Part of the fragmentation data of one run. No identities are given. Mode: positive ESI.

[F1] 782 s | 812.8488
strong (>30%): 150.1288 226.9554
medium (5-30%): 151.1330 184.0730 242.9249 247.0147 362.9292 404.9201 420.8945 430.9170 469.9207 472.9082 485.1923 498.9081 537.9112 540.8936 542.9457 605.8186 610.9397 626.8158 634.8885 638.3181 676.8729 702.8273 711.6341 797.7466 809.5835 810.5917

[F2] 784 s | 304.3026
strong (>30%): 212.2408 261.1523 275.1483 290.1804 304.2986

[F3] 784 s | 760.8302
strong (>30%): 184.0764 216.9292 226.9541 229.1339 265.9697 352.9019 362.9215 420.8904 430.9143 434.9054 472.9122
medium (5-30%): 135.0072 158.9659 164.0073 242.9373 268.9379 284.9164 378.2728 400.2712 422.8836 486.8069 513.8342 515.8889 578.5399 581.5836 659.8357 757.4651 758.5116

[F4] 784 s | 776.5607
strong (>30%): 150.1343 158.9652 226.9507 361.2784 365.9309 385.2652 430.9227 431.9222 472.9206 508.9242 609.8813 623.3328 773.5289 774.5433 776.5617
medium (5-30%): 184.0698 200.9624 229.0134 270.9851 294.3073 357.1631 388.3016 568.8633 568.8965 573.8583 601.5205 639.5757 643.5580

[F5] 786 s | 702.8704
strong (>30%): 226.9547
medium (5-30%): 158.9665 184.0745 227.9547 228.9606 294.9426 313.2735 337.2743 362.9307 363.9333 430.9218
weak (<5%): 90.9800 109.0973 155.0113 200.9624 298.9230 330.2453 336.9293 338.2740 339.2916 340.3063 341.3277 368.8911 434.8995 520.8913 561.5298 561.8552 566.8904

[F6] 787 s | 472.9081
strong (>30%): 135.0032 200.9541
medium (5-30%): 104.0720 158.9663 163.9655 184.1049 201.8577 226.9532 252.9649 265.9728 270.9783 271.9981 296.9592 310.9165 312.8953 324.1686 330.9044 339.0959 344.2127 348.8957 370.8891 429.2792 431.2483 442.2574 471.3375
weak (<5%): 320.9839 334.8981 471.2701

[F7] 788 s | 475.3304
strong (>30%): 200.9574 475.3303
medium (5-30%): 90.9800 135.0048 140.9636 158.9653 162.9426 174.9522 201.9539 226.9535 230.9933 285.9514 359.2159
weak (<5%): 132.9662 134.0193 137.0568 150.1245 229.7488 237.1529 242.9404 243.9869 272.9278 298.9276 299.9159 371.1651 409.8882 468.4704 473.3289

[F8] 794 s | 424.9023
strong (>30%): 138.9646 220.9370 232.9282
medium (5-30%): 90.9775 143.0815 155.0311 158.9661 166.0721 186.9103 197.9886 198.9742 214.9177 258.8943 260.1081 260.9080 265.0130 288.9220 289.9241 296.1606 313.2084 314.2062 319.1956 330.9509 333.2140 338.8980 339.2220 347.2256 419.2567

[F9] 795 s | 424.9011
strong (>30%): 206.9311 214.9202 220.9361 232.9318
medium (5-30%): 122.9854 124.9998 136.9319 156.8952 184.0775 186.1656 186.9294 193.0243 222.9471 226.0055 244.1517 252.7782 302.1880 302.8457 303.2164 319.2036 326.9804 337.8839 339.2185 343.2006 345.8652 363.8894 365.2345 394.2498

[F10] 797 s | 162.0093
strong (>30%): 91.0597 100.9548 116.9370 118.0653 118.9666 120.0784 121.0946 122.0602 130.0586 132.0864 133.0764 134.0962 134.9240 134.9402 135.1092 140.9636 145.0770 147.1064 148.1125 149.1167 150.9572 152.9492 154.9518 156.9500 158.9761
medium (5-30%): 123.0582

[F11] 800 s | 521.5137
strong (>30%): 104.1056 330.9763 388.8494 394.3052 398.8351 406.7956 413.2798 415.8082 424.8437 439.1907 442.4930 442.9943 445.8346 451.4887 456.3204 457.2369 457.3378 457.8231 458.8925 462.8402 463.8320 468.8050 480.4763 480.9735 490.2863 498.4932 507.5041 513.5590

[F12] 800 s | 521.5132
strong (>30%): 395.1434 406.4786 421.1904 424.4781 451.5012 454.8181 455.1230 489.8480 498.5033 499.5084 507.4981
medium (5-30%): 104.1105 205.0513 206.9307 220.9331 355.0150 409.8802 413.0208 414.3485 419.7784 431.8437 432.9817 435.8397 442.4860 453.8305 455.8918 497.1227 508.0110

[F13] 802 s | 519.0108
strong (>30%): 140.1425 233.9305 336.1266 342.9622 351.2005 360.8510 378.0445 389.8208 395.4818 404.4898 407.4582 407.8761 417.3395 424.4602 436.8166 437.8404 438.8446 440.8690 442.4919 448.0013 450.7985 451.4999 451.9824 459.2592 461.5011 464.0184 480.9843 498.4857

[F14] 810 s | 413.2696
strong (>30%): 162.9502 203.1151 245.8837 254.9217 262.0407 276.8610 290.8521 294.9098 310.9130 316.8514 316.8778 319.1971 329.8910 330.3249 334.8606 335.3535 337.2112 339.2242 350.8931 351.3795 351.8742 354.8775 368.8871 370.8872 371.8786 376.9077 377.3831 407.8319

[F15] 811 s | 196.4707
strong (>30%): 134.9453 138.9498 138.9661 156.9656 174.9717 192.9828
medium (5-30%): 94.9452 97.9914 115.9470 116.9351 118.9253 119.0100 120.9523 126.0433 129.0958 160.9090 161.9534 162.9604 169.9025 170.9599 175.9715 176.9789 178.9061 182.0449 190.9011 193.9489 194.9125
weak (<5%): 173.8553

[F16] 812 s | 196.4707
strong (>30%): 116.9816 134.9456 138.9547 152.9517 156.9678 157.9641 161.9534 171.9632 174.9762 193.9572
medium (5-30%): 98.9948 106.9955 114.9164 124.0249 131.9538 132.9639 135.0095 138.0675 140.9565 141.9551 150.0416 153.0280 155.9617 160.9267 175.9820 176.9787 188.9921 192.9497

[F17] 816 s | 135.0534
strong (>30%): 88.9540 97.9323 97.9568 97.9914 101.9270 106.0660 106.9669 110.9761 113.9647 116.9306 120.0849 121.0919 121.1165 123.0163 124.9731
medium (5-30%): 116.9585 121.8426 124.0205

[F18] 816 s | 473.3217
strong (>30%): 200.0652 473.3240
medium (5-30%): 140.9919 197.0097 212.9545 213.0706 265.1134 270.1828 273.8590 285.1813 290.8588 293.0317 322.4010 334.8326 337.2221 350.8687 356.8623 360.8473 362.8385 366.8642 368.8796 394.8857 397.8977 412.2406 417.8560 422.8307 424.3167 464.3314

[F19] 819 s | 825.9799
strong (>30%): 265.2722 283.1449 412.9278 493.8269 548.8221 568.2227 574.7358 574.7883 588.7664 628.7904 637.1320 642.7808 659.2531 669.6721 670.5324 689.6781 690.7552 697.1932 701.1558 705.6158 709.9521 715.6960 723.7045 735.8007 750.6449 792.4156 804.7094 824.0358

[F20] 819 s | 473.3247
strong (>30%): 473.3243
medium (5-30%): 200.0642 224.8790 264.9806 267.1003 268.1252 279.9159 291.1270 323.3772 327.3403 330.8459 335.8931 337.1929 345.2437 346.8690 352.8883 354.8949 363.8172 373.1039 374.8589 376.3631 386.8793 416.8477 422.8462 424.8539 432.8492 451.2338 470.3676

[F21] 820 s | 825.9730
strong (>30%): 560.8273 761.1174 825.9743
medium (5-30%): 177.8748 207.1398 348.8882 493.8136 496.2534 508.2644 517.0602 611.0958 615.7440 621.9523 636.7252 666.7192 669.6875 686.7273 693.3258 693.6088 705.7321 718.1418 718.7339 738.7999 750.6449 758.6926 764.7455 822.0033 823.0192

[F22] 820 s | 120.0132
strong (>30%): 116.9295

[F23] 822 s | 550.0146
strong (>30%): 115.9611 498.4955 507.5038 510.0014 519.0108 519.5190
medium (5-30%): 154.9593 266.9637 404.3508 423.4644 451.5246 452.9857 455.3226 459.3531 459.8480 460.1638 469.9965 471.9271 471.9919 480.9834 488.4901 489.4991 498.6681 499.0109 507.9861 527.0118 528.5101 537.0115

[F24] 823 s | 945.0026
strong (>30%): 945.0023
medium (5-30%): 122.0580 261.1427 289.7636 323.0803 374.0078 479.8197 518.2692 676.5134 680.3597 750.7376 795.8030 838.6740 841.0617 842.1125 844.7133 925.3909 941.1984

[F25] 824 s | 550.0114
strong (>30%): 113.9650 115.9611 133.9716 184.9538 186.9893 197.0069 197.9522 204.9686 304.0070 330.9369 366.8718 407.3618 417.8560 426.8394 432.8796 442.4814 448.2878 448.3216 451.4977 453.9944 460.5160 467.5017 480.3081 501.2402 506.8325 507.4840 523.8871 543.9655

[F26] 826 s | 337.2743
strong (>30%): 174.8933 206.9937 211.2213 227.8974 230.9389 232.9367 238.8755 240.9067 240.9715 246.8959 256.8828 258.8931 276.8993 278.9047 280.3355 282.9139 291.9086 292.9066 294.9230 296.9035 310.9203 312.3675 312.9199 313.1981 313.9094 314.9250 322.3974 331.2204

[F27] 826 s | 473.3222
strong (>30%): 200.0660 473.3220
medium (5-30%): 149.0001 268.1268 269.1185 270.1239 295.2059 297.8996 301.1425 316.3724 322.8800 323.1017 343.9291 344.3198 349.2006 354.8800 358.8765 359.8650 364.8657 370.8086 371.2916 375.8035 380.8124 383.4267 393.8153 395.8162 429.4359 434.8805

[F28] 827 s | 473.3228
strong (>30%): 110.0347 202.0669 322.8907 378.8265 398.8589 420.8597 473.3213
medium (5-30%): 170.9313 199.0530 200.1330 201.0640 292.9125 329.8693 338.0047 341.3535 346.8578 350.8649 352.8397 356.7984 357.8744 366.8185 385.4128 387.8625 390.8743 396.8345 408.8131 415.2686 462.3052

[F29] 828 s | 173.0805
strong (>30%): 88.0185 104.0111 115.9448 115.9684 124.9731 129.9383 132.0041 134.9436 138.9542 140.0671 140.9636 149.9880 150.0172 152.0203 156.9301 156.9609
medium (5-30%): 97.9993 112.9569 116.9327 119.0903 120.9523 121.0311 130.0085 133.9571 136.9427 141.9577 142.9841 157.9764

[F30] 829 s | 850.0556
strong (>30%): 413.2555 561.7278 644.0428 676.6945 688.7064 692.7809 770.6456 791.0045 808.0203
medium (5-30%): 115.0401 344.1648 606.7104 626.7610 633.6254 644.0024 649.7575 654.7538 688.9153 694.7047 709.7825 744.1812 754.7181 755.7079 809.0001 810.1156 819.1016 825.1331 850.0663

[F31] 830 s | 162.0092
strong (>30%): 88.9526 97.9572 103.0553 104.0102 106.9637 116.9337 118.9384 122.0162 124.9783 133.9819 134.0977 134.9421 135.1067 138.0348 141.0274 142.9850 152.9517 154.9048 154.9716 154.9890 155.0633 156.9698 158.9761
medium (5-30%): 106.0588 140.0082 140.9588 148.1171 149.1118

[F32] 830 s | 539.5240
strong (>30%): 451.4961 480.4902 498.4969 507.5039
medium (5-30%): 395.4859 396.0038 404.4890 408.0128 419.8355 424.4841 424.9852 442.4905 442.9859 452.0049 452.5284 480.9834 482.4695 488.7540 489.4875 489.9876 499.0092 503.0151 504.5606 505.4954 507.9959 508.5127 510.0051 519.0146

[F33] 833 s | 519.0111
strong (>30%): 152.0620 285.8774 323.2341 377.4643 381.1259 386.4718 396.8939 402.8438 403.0033 403.3349 404.4909 424.4778 434.8210 442.4938 451.4921 452.5326 460.5024 464.5158 477.4859 480.4833 489.4916 490.8153 498.4972 505.4506 507.5030 508.0007 510.5057 513.8251

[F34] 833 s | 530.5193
strong (>30%): 135.0026 331.2080 335.1568 385.8505 414.4741 421.0352 424.5012 428.8422 429.1432 431.8230 433.4732 433.4799 439.8333 440.3760 442.4889 445.1163 451.4907 452.5030 460.4969 472.4936 480.4903 480.9887 498.5024 499.0060 507.5103 527.9965 528.7834 529.0122

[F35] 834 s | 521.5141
strong (>30%): 404.4988 442.4966 451.4882 480.4885 498.4987 507.5045 508.0087
medium (5-30%): 188.9319 339.9797 386.3824 390.3239 395.9971 415.8326 416.3359 423.8372 424.4738 433.9828 435.8563 436.8748 442.9958 460.5037 479.3098 494.5303 494.8224 494.8712 495.3051 499.0089 500.5008

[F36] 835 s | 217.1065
strong (>30%): 100.9948 105.0692 114.9206 116.9316 118.9514 124.9531 132.9295 133.9249 138.0411 140.9588 154.9469 155.9245 156.8952 156.9725 158.9234 161.9812 165.0350 168.9673 170.9651 171.0302 173.0532 176.9819 186.9375 194.9424 196.0248 198.9303 199.9987 212.9545

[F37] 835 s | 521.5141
strong (>30%): 395.4878 424.4721 438.8404 442.4865 451.4917 474.8033 480.4880 498.4987 507.4965
medium (5-30%): 367.9874 378.8343 406.3783 423.8700 424.5053 430.4841 432.3484 435.2292 442.9882 452.8459 461.8218 470.8080 482.9898 498.6815 499.4989 502.2387 508.0149 509.0050 518.8176

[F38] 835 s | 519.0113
strong (>30%): 424.4756 442.4907 451.5016 489.4962 498.4984
medium (5-30%): 386.4749 395.4758 395.6618 404.4968 416.0680 421.3457 429.2751 433.4705 433.9845 434.8542 441.3078 448.8400 451.8470 454.8132 456.8272 457.8091 480.5005 490.0088 491.1548 499.1229 499.4942 507.4913 510.0157

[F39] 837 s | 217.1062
strong (>30%): 97.9905 113.9626 115.9783 116.9306 123.0803 132.0087 134.9425 140.9659 145.9621 151.9270 155.9966 158.0715 161.9923 165.0069 166.0464 170.9755 174.9699 175.9767 176.9787 180.9483 184.9565 188.1367 192.9386 194.9341 198.0018 199.9973 200.9445 201.0032

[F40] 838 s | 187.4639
strong (>30%): 97.9953 100.9328 100.9948 106.9564 110.9824 114.9249 116.9327 116.9542 117.9356 125.9772 128.9850 134.9494 135.9431 140.9625 143.9995 145.9308 146.9936 149.1264 150.9596 152.9541 153.0231 159.9688 168.9207 170.9677 172.9695 176.9152 178.9514 180.9778

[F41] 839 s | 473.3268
strong (>30%): 331.8820 383.8048 392.0125 413.2680 414.2802 473.3259
medium (5-30%): 234.9392 292.8989 295.1033 316.9037 325.3414 356.3700 362.8575 366.8718 367.8178 374.8743 377.8897 387.8507 391.8982 396.3110 400.8248 404.4588 405.8890 408.1575 410.3678 419.8600 420.1047 429.1384

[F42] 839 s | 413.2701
strong (>30%): 129.9724 171.0146 232.9727 256.8848 274.8995 276.8941 286.8575 293.9124 300.9035 301.1458 303.8301 308.3600 309.8961 314.8547 316.8519 323.8856 329.8982 332.8739 334.8620 352.8784 353.8635 368.8871 369.8678 370.8851 372.8856 372.9106 379.2876 388.8873

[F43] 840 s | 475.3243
strong (>30%): 473.3249 475.3238
medium (5-30%): 187.1036 301.1545 337.3866 341.2432 351.3721 370.3604 372.8463 374.8459 376.8304 378.8327 378.9931 384.8309 394.8389 397.8778 406.8237 409.8802 413.2708 415.2752 416.2953 417.2623 423.8085 426.8581 436.8184 438.8196 439.1115 443.8156

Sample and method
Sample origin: Homo sapiens
Instrument: maXis
Preparation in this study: Sputum extracted sequentially with ethyl acetate then methanol, dried and redissolved in methanol. Bruker maXis qTOF, water/acetonitrile gradient with 0.1% formic acid, 840 s run, positive ion data-dependent MS/MS.
Study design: Longitudinal sputum samples from cystic fibrosis patients were profiled by untargeted LC-MS/MS to see how the sputum metabolome changes through pulmonary exacerbation, treatment and stable periods. The design also examines patient-to-patient variation, including one patient followed over several exacerbations.
Sample: clinical group: cystic fibrosis; extract: ethyl acetate then methanol; method: Bruker maXis qTOF, positive mode, LC-MS/MS; material: sputum
Data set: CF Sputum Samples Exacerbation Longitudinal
